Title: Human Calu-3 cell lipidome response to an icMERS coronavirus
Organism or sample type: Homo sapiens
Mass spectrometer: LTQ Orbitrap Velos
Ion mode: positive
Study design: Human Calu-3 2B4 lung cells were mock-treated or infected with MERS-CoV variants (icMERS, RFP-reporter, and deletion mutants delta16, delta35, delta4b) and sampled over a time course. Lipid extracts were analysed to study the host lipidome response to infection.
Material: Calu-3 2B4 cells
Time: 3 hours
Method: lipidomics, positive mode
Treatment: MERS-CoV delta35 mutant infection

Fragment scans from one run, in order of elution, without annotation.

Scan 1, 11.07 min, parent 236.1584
m/z 195.0044 1.000, 198.2052 0.587, 219.1709 0.292, 135.0375 0.143, 193.1056 0.078, 97.0833 0.073, 123.1365 0.066, 149.1161 0.059, 114.0942 0.050, 201.2137 0.049, 176.1131 0.044, 124.1056 0.034, 179.1694 0.033, 128.0292 0.028, 96.0841 0.025, 113.0858 0.024, 160.0338 0.023, 152.0295 0.023, 202.2072 0.022, 147.0597 0.022, 95.0982 0.021

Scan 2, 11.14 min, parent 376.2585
m/z 318.2606 1.000, 293.2444 0.157, 358.2647 0.155, 292.2726 0.133, 359.3301 0.087, 331.3675 0.083, 320.2365 0.082, 209.2057 0.079, 319.1755 0.076, 275.2968 0.073, 306.2884 0.064, 276.3476 0.053, 330.3211 0.045, 302.3490 0.042, 278.0363 0.034, 317.3292 0.034, 340.3151 0.032, 341.3481 0.025, 291.1877 0.024, 335.1380 0.024

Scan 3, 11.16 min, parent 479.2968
m/z 461.3716 1.000, 462.2722 0.353, 318.3226 0.327, 443.4217 0.304, 436.0350 0.231, 184.9672 0.230, 405.4448 0.199, 434.3308 0.185, 419.2758 0.174, 206.8155 0.170, 389.3175 0.169, 367.4019 0.160, 473.3506 0.133, 420.2389 0.122, 288.2048 0.121, 326.2585 0.120, 394.4218 0.118, 392.1995 0.109, 364.1981 0.108, 363.3152 0.107, 421.3029 0.101, 423.1298 0.101

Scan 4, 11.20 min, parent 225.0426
m/z 207.1465 1.000, 105.0382 0.629, 209.2197 0.591, 189.2270 0.293, 211.0102 0.263, 179.1519 0.190, 109.1341 0.166, 169.1333 0.164, 183.1897 0.149, 123.0131 0.140, 127.1087 0.138, 141.1204 0.124, 137.1488 0.091, 125.1426 0.076, 165.1626 0.073, 99.0464 0.072, 163.0960 0.071, 192.0807 0.059, 133.0710 0.050, 167.1936 0.048, 214.9079 0.045, 138.0677 0.044

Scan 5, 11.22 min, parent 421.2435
m/z 319.1553 1.000, 376.2619 0.698, 337.1719 0.183, 375.2695 0.086, 403.3318 0.056, 320.1645 0.038

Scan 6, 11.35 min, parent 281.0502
m/z 263.2164 1.000, 264.2713 0.772, 245.2721 0.327, 246.2478 0.307, 165.2059 0.076, 179.1245 0.065, 155.1913 0.052, 207.1397 0.051, 195.1017 0.039, 185.0848 0.038, 149.1863 0.037, 211.2216 0.034, 198.1707 0.034, 235.2656 0.033, 239.2549 0.029, 206.0997 0.028, 153.1620 0.025, 110.0336 0.025, 157.1038 0.024, 189.2375 0.023, 128.0732 0.023, 142.1305 0.023

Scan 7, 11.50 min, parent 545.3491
m/z 527.5845 1.000, 249.9247 0.747, 528.3540 0.610, 164.8681 0.190, 533.9994 0.176, 485.4889 0.174, 515.4666 0.155, 469.2935 0.146, 501.3446 0.144, 486.6684 0.132, 446.3420 0.129, 351.0728 0.126, 411.3412 0.125, 389.4457 0.123, 471.4651 0.122, 499.5549 0.120, 526.5360 0.119, 458.1844 0.112, 329.0737 0.110, 487.3985 0.105, 239.2159 0.099, 510.5352 0.099

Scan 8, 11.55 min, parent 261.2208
m/z 243.1928 1.000, 163.0709 0.157, 149.0591 0.115, 177.1135 0.093, 135.0612 0.087, 173.1002 0.076, 233.2048 0.058, 121.0211 0.057, 161.0781 0.052, 159.0753 0.052, 187.0841 0.047, 147.0381 0.046, 175.0968 0.038, 153.1162 0.037, 145.0182 0.031, 201.2384 0.028, 215.1543 0.026, 131.0350 0.025, 113.0197 0.024

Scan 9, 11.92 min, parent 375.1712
m/z 319.1088 1.000, 375.1716 0.989, 263.0464 0.270

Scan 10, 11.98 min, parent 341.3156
m/z 219.1014 1.000, 149.0597 0.177, 128.9533 0.132, 105.0335 0.120, 324.2182 0.089, 339.2095 0.063, 269.2096 0.060, 234.9183 0.056, 249.2213 0.039, 221.0964 0.035, 265.2187 0.032, 179.1422 0.032, 219.1427 0.030, 95.0852 0.030, 121.1013 0.030, 125.0963 0.029, 109.1011 0.029, 109.0643 0.028, 164.9326 0.026, 237.0456 0.021

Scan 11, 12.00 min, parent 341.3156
m/z 219.0764 1.000, 324.2111 0.977, 323.2275 0.587, 278.2428 0.465, 281.3345 0.191, 269.2820 0.177, 306.2664 0.156, 247.1115 0.100, 295.3702 0.088, 293.2751 0.083, 260.3196 0.076, 248.2098 0.052, 264.2789 0.051, 224.2741 0.045, 325.0647 0.039, 287.3316 0.039, 266.2975 0.038, 155.0591 0.037, 265.1365 0.037, 277.3044 0.034, 263.2655 0.034, 251.2056 0.030

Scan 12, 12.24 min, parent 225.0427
m/z 207.1811 1.000, 209.0180 0.888, 123.0776 0.365, 105.0081 0.280, 190.1539 0.216, 211.0235 0.197, 189.1255 0.177, 169.0977 0.134, 183.1619 0.115, 151.1973 0.110, 97.0885 0.076, 111.1510 0.070, 137.0718 0.067, 109.1449 0.064, 129.1488 0.054, 161.1158 0.048, 127.0829 0.047, 166.1066 0.041, 164.1753 0.037, 147.1196 0.036, 184.1686 0.034, 155.0960 0.032

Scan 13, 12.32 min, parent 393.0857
m/z 337.0215 1.000, 375.2569 0.506, 376.2724 0.409, 374.2965 0.385, 308.3028 0.128, 309.3057 0.085, 338.0807 0.034, 290.2287 0.027, 294.3070 0.027, 333.1902 0.024, 291.1451 0.023, 293.2138 0.021

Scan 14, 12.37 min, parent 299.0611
m/z 282.8833 1.000, 281.2656 0.485, 271.2758 0.285, 99.0493 0.258, 199.0780 0.190, 177.1928 0.114, 255.1627 0.112, 253.2468 0.078, 134.9583 0.076, 239.2032 0.074, 229.1998 0.073, 243.1544 0.061, 123.0817 0.048, 241.1229 0.047, 125.0915 0.045, 257.1974 0.044, 209.1930 0.041, 153.0244 0.040, 149.0890 0.036, 284.2526 0.035, 271.8817 0.032, 226.9547 0.029

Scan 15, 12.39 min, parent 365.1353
m/z 347.3090 1.000, 319.1674 0.164, 346.6625 0.138, 329.3112 0.137, 348.2056 0.098, 239.2516 0.078, 154.8639 0.073, 201.1118 0.067, 259.1500 0.065, 256.2009 0.059, 235.2284 0.056, 323.2702 0.056, 209.1458 0.052, 204.9278 0.047, 298.2982 0.046, 333.3707 0.045, 243.2094 0.040, 141.0798 0.040, 330.0912 0.037, 277.2687 0.032, 151.0836 0.030, 345.1298 0.029

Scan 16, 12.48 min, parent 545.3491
m/z 488.8915 1.000, 528.2550 0.986, 527.3315 0.958, 487.8763 0.441, 320.2665 0.424, 363.2170 0.341, 485.2286 0.322, 318.1791 0.302, 509.5382 0.295, 203.0155 0.262, 518.4410 0.258, 167.1251 0.250, 463.5026 0.245, 460.8337 0.230, 537.2017 0.218, 187.1031 0.216, 434.3901 0.202, 471.3230 0.198, 356.9786 0.194, 426.2664 0.194, 485.9811 0.187, 472.3265 0.181

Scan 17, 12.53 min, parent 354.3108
m/z 318.2707 1.000, 337.2272 0.813, 103.0071 0.690, 175.0142 0.516, 336.2916 0.472, 233.1782 0.206, 319.2596 0.131, 281.1787 0.108, 255.1863 0.108, 283.1969 0.085, 267.1486 0.078, 250.0739 0.071, 163.1564 0.068, 309.2556 0.068, 294.2041 0.058, 247.0288 0.054, 215.0918 0.049, 151.9334 0.048, 296.2738 0.048, 171.1007 0.047, 209.0765 0.047, 277.1998 0.045

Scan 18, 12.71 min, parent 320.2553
m/z 302.2645 1.000, 263.9511 0.759, 303.2162 0.557, 285.2192 0.530, 210.9329 0.247, 262.9972 0.240, 276.2047 0.219, 266.3121 0.197, 222.2475 0.161, 249.0986 0.135, 151.9962 0.133, 262.0738 0.120, 246.1900 0.119, 267.2350 0.112, 208.1092 0.108, 292.2915 0.107, 107.0113 0.102, 255.2377 0.099, 206.2483 0.094, 191.8956 0.090, 207.1947 0.088, 150.8632 0.082

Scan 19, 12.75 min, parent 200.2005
m/z 200.2007 1.000, 200.0618 0.151, 200.2323 0.011, 200.1195 0.011, 200.1394 0.011, 200.1599 0.007, 200.2458 0.007, 200.0957 0.007, 200.2568 0.005

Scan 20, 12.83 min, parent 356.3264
m/z 318.2397 1.000, 128.9538 0.168, 234.1189 0.148, 286.0093 0.146, 320.2441 0.097, 332.1935 0.060, 156.8543 0.060, 126.8879 0.059

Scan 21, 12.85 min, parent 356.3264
m/z 318.2281 1.000, 338.3170 0.789, 339.3204 0.261, 321.2777 0.203, 311.3541 0.185, 233.1408 0.174, 173.0410 0.151, 255.1451 0.137, 320.3910 0.112, 268.2080 0.111, 256.1812 0.097, 234.0633 0.094, 149.1560 0.091, 313.2480 0.089, 181.0991 0.080, 223.8511 0.078, 341.0195 0.076, 315.1201 0.075, 150.1139 0.064, 282.2667 0.055, 151.0367 0.055, 273.2900 0.052

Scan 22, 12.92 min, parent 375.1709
m/z 319.1088 1.000, 263.0464 0.606, 375.1717 0.443

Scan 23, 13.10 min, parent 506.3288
m/z 433.2400 1.000, 377.1780 0.628, 489.3027 0.569, 376.1755 0.462, 432.2368 0.304, 128.9533 0.250, 191.1421 0.150, 164.9205 0.091, 375.1659 0.089, 321.1865 0.052, 360.4140 0.043, 114.0726 0.041, 156.9670 0.039, 433.4351 0.037, 214.2032 0.035, 486.8474 0.034

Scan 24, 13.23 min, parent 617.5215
m/z 320.2777 1.000, 532.3831 0.641, 559.4391 0.256, 600.5316 0.180, 599.5942 0.143, 545.4343 0.132, 573.9266 0.074, 557.2355 0.061, 437.2230 0.059, 581.4664 0.057, 533.4150 0.055, 441.4389 0.053, 409.2770 0.052, 553.4810 0.051, 400.9990 0.047, 609.0997 0.046, 562.5246 0.044, 448.5477 0.042, 591.1735 0.040, 399.4116 0.040, 541.3688 0.036, 332.9008 0.035

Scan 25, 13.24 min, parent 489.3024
m/z 377.1778 1.000, 376.1749 0.597, 433.2402 0.276, 321.1150 0.094, 375.1710 0.094, 432.2378 0.077, 320.1125 0.074, 433.1515 0.023

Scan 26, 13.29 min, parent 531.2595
m/z 513.3719 1.000, 471.3698 0.509, 309.2999 0.313, 413.3541 0.294, 499.4726 0.256, 345.3420 0.252, 516.2329 0.226, 424.2631 0.224, 473.2817 0.222, 457.1996 0.221, 495.7813 0.220, 446.3637 0.214, 514.5059 0.207, 341.2854 0.182, 403.3820 0.179, 442.6885 0.177, 194.9592 0.162, 504.9725 0.154, 407.2908 0.152, 358.3336 0.142, 336.2973 0.134, 320.3039 0.134

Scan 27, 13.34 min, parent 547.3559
m/z 207.9984 1.000, 431.2276 0.866, 106.0495 0.722, 362.2756 0.662, 292.1900 0.651, 164.9195 0.606, 340.2919 0.566, 191.0822 0.494, 375.1732 0.487, 249.2281 0.415, 446.6699 0.404, 240.9246 0.402, 314.1357 0.390, 383.0841 0.385, 218.1180 0.343, 294.2638 0.286

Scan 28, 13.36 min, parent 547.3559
m/z 487.2921 1.000, 529.4717 0.218, 530.4146 0.162, 538.2700 0.121, 488.3105 0.100, 362.3933 0.092, 208.0014 0.046, 249.9897 0.044, 502.4705 0.042, 515.4429 0.037, 431.3673 0.035, 512.5820 0.029, 503.4967 0.026, 460.3005 0.021, 287.3426 0.021, 247.8665 0.020

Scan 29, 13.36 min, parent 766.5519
m/z 375.1714 1.000, 431.2336 0.257, 319.1085 0.125, 487.2952 0.028, 668.4756 0.027

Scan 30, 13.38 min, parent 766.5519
m/z 487.3216 1.000, 431.1985 0.323, 375.1597 0.102, 486.2887 0.044, 280.2319 0.031

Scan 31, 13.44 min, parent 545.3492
m/z 527.4724 1.000, 459.5106 0.651, 537.0901 0.603, 500.5670 0.598, 341.1945 0.369, 510.2904 0.345, 249.2823 0.288, 431.4452 0.223, 433.3753 0.215, 415.8111 0.189, 250.1429 0.183, 284.2361 0.171, 381.2862 0.156, 305.2762 0.137, 484.5320 0.088, 447.3914 0.088, 509.5649 0.068, 175.1235 0.068, 526.4653 0.066, 364.3097 0.045

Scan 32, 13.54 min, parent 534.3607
m/z 377.1778 1.000, 376.1747 0.883, 433.2401 0.847, 432.2375 0.366, 489.3024 0.324, 375.1715 0.188, 320.1116 0.062, 195.0031 0.056, 431.2300 0.047, 321.1159 0.036, 488.3053 0.036, 534.3547 0.035, 340.2935 0.025

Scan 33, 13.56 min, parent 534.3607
m/z 489.3131 1.000, 433.2418 0.195, 488.3019 0.175, 432.1642 0.092, 377.2401 0.025, 517.4178 0.022

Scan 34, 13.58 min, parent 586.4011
m/z 387.4252 1.000, 487.3292 0.618, 568.4980 0.555, 419.3817 0.491, 569.3298 0.429, 327.2568 0.202, 475.4224 0.186, 348.2288 0.183, 526.4059 0.183, 551.3777 0.152, 135.0154 0.138, 547.3629 0.118, 534.3173 0.109, 431.3898 0.101, 541.5059 0.087, 195.0179 0.086, 222.1898 0.084, 523.5327 0.084, 398.1809 0.076, 474.3854 0.070, 465.2247 0.067, 382.2953 0.066

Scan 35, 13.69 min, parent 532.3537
m/z 376.1748 1.000, 432.2372 0.903, 375.1718 0.476, 488.3008 0.411, 431.2334 0.209, 195.0026 0.090, 339.2885 0.050, 487.2965 0.025

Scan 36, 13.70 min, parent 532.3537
m/z 488.3123 1.000, 487.3144 0.281, 432.2491 0.229, 431.2196 0.104

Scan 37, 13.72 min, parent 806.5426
m/z 509.2778 1.000, 320.2559 0.559, 719.4576 0.118, 531.2603 0.074, 184.0733 0.039, 477.0967 0.033, 603.5289 0.033, 150.1330 0.033, 255.7803 0.033, 571.8464 0.031, 451.8000 0.031, 374.2081 0.030

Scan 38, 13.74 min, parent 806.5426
m/z 320.2747 1.000, 509.3427 0.563, 607.6934 0.122, 788.7166 0.051, 606.7476 0.034, 719.6083 0.029, 621.7474 0.026

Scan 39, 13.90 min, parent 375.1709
m/z 319.1092 1.000, 375.1721 0.581, 263.0468 0.459

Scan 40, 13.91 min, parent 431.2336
m/z 319.1089 1.000, 375.1718 0.714, 263.0465 0.381, 98.9839 0.035

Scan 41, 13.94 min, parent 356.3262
m/z 338.2761 1.000, 339.3641 0.591, 320.3151 0.309, 318.3296 0.219, 297.2840 0.172, 200.1884 0.140, 103.0076 0.133, 301.2713 0.131, 296.2949 0.127, 232.2500 0.123, 192.2081 0.123, 282.2032 0.112, 284.2107 0.106, 240.1903 0.105, 283.3335 0.104, 234.1976 0.094, 241.1638 0.090, 325.1689 0.075, 321.7708 0.074, 268.0821 0.070, 164.9253 0.055, 227.1857 0.048

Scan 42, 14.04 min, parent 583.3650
m/z 565.3792 1.000, 523.4261 0.331, 495.2435 0.276, 482.3256 0.244, 520.1419 0.184, 525.1964 0.163, 464.2561 0.147, 566.5844 0.144, 530.4954 0.137, 407.3160 0.125, 539.5018 0.112, 521.2781 0.107, 473.2555 0.095, 518.7167 0.094, 393.2563 0.092, 285.1843 0.091, 495.9964 0.087, 383.3723 0.086, 574.5768 0.082, 321.1127 0.079, 421.2357 0.079, 226.9613 0.078

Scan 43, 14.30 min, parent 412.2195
m/z 355.1498 1.000, 356.1576 0.755, 412.2199 0.716, 313.1519 0.191, 257.0891 0.040, 369.2145 0.039

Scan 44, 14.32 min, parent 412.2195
m/z 356.1581 1.000, 355.1230 0.335, 369.3198 0.141, 313.2118 0.088, 394.3506 0.074, 357.2156 0.053, 395.3413 0.046, 328.1849 0.027, 370.3170 0.026

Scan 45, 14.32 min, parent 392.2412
m/z 392.2463 1.000, 308.1952 0.729, 374.2429 0.377, 307.1841 0.289, 306.1812 0.104, 290.1815 0.091, 289.1772 0.031, 309.1725 0.020

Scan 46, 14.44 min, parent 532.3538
m/z 487.3930 1.000, 431.2547 0.257, 515.4091 0.105, 375.2568 0.038, 486.4310 0.032, 473.3593 0.027

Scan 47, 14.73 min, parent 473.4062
m/z 455.3856 1.000, 431.3372 0.928, 413.2509 0.291, 388.1029 0.257, 389.1320 0.189, 427.4564 0.154, 279.1058 0.152, 371.2639 0.150, 372.2802 0.147, 213.1438 0.141, 361.2575 0.136, 311.3833 0.134, 417.3922 0.127, 297.2065 0.118, 321.2889 0.117, 429.4249 0.109, 227.1750 0.105, 456.4424 0.099, 408.1324 0.095, 400.2878 0.094, 163.9762 0.092, 339.2396 0.090

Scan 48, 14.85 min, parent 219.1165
m/z 91.0664 1.000, 141.0233 0.721, 201.2068 0.225, 163.1507 0.207, 191.1285 0.193, 178.0756 0.117, 159.1122 0.110, 134.9501 0.084, 107.0713 0.076, 149.0799 0.064, 187.9354 0.052, 145.1863 0.051, 123.0334 0.047, 81.1112 0.036, 137.1593 0.035, 164.1671 0.033, 120.9403 0.026, 178.9719 0.025

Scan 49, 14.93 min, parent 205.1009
m/z 200.0488 1.000, 187.0440 0.742, 149.0273 0.667, 177.0737 0.367, 135.0378 0.271, 187.9897 0.206, 199.0103 0.146, 109.0174 0.101, 197.0786 0.087, 163.0792 0.070, 107.0655 0.067, 151.1556 0.061, 137.0141 0.050, 82.9004 0.049, 198.0378 0.046

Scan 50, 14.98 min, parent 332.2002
m/z 315.2939 1.000, 219.1375 0.583, 297.2542 0.539, 274.2548 0.374, 279.2650 0.355, 290.2969 0.350, 206.2117 0.341, 203.0561 0.333, 294.2408 0.280, 90.9641 0.274, 123.1077 0.269, 273.2116 0.265, 207.0399 0.260, 278.2484 0.245, 272.2469 0.243, 169.2076 0.227, 195.2266 0.207, 149.0441 0.195, 304.2638 0.190, 288.2896 0.170, 209.2088 0.128, 294.9929 0.122

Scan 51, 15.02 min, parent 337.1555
m/z 319.2572 1.000, 265.1818 0.141, 277.2214 0.122, 137.1027 0.097, 293.1977 0.084, 281.2126 0.080, 301.3584 0.080, 292.3131 0.067, 193.1759 0.065, 249.1259 0.057, 189.2169 0.056, 181.0368 0.050, 290.8749 0.041, 109.0299 0.041, 187.0201 0.039, 267.1140 0.038, 191.1779 0.036, 264.2931 0.036, 305.1988 0.035, 279.0552 0.035, 223.0627 0.035, 197.1260 0.034

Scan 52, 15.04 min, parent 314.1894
m/z 297.1530 1.000, 296.3407 0.814, 219.1306 0.254, 254.1859 0.051, 255.1868 0.049, 211.2189 0.048, 298.0461 0.047, 261.2421 0.038, 187.0734 0.033, 280.9295 0.032, 213.0482 0.030, 268.1678 0.029, 279.2792 0.027, 210.2560 0.024, 105.9424 0.022

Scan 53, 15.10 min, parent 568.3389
m/z 550.4097 1.000, 184.0042 0.946, 510.3451 0.251, 481.3118 0.192, 551.4147 0.070, 509.4391 0.053, 463.2520 0.045, 124.9375 0.029

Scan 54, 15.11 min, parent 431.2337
m/z 375.1714 1.000, 319.1087 0.509, 98.9838 0.244, 263.0464 0.082, 208.9531 0.069, 210.9494 0.037, 311.2939 0.032, 343.0150 0.026

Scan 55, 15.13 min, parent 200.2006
m/z 200.2008 1.000, 102.0910 0.008

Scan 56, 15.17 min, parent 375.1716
m/z 319.1088 1.000, 375.1715 0.967, 263.0464 0.259

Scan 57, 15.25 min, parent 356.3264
m/z 320.2891 1.000, 227.1215 0.332, 339.2719 0.207, 321.2959 0.043, 338.3572 0.040, 271.2629 0.024, 282.2859 0.022

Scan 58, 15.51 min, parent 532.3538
m/z 375.1714 1.000, 431.2336 0.851, 487.2963 0.312, 532.3537 0.074, 319.1091 0.036

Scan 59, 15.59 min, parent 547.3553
m/z 207.9979 1.000, 340.2920 0.528, 133.0857 0.298, 184.0735 0.237, 120.9658 0.208, 292.2347 0.161, 375.1719 0.143, 185.0765 0.121, 165.0899 0.119, 248.2083 0.109, 339.2893 0.109, 209.0021 0.108, 247.2061 0.104, 460.2529 0.086, 186.0762 0.073, 291.2335 0.069, 134.0891 0.063, 173.0574 0.057, 493.3177 0.056, 122.0675 0.056, 139.1782 0.055, 120.0501 0.053

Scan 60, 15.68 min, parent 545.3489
m/z 529.4578 1.000, 207.9789 0.290, 528.4523 0.200, 184.0624 0.087, 459.4304 0.065, 185.0695 0.053, 527.5966 0.035, 403.4016 0.031, 487.5656 0.025, 526.8212 0.022, 486.8850 0.021, 339.3564 0.020
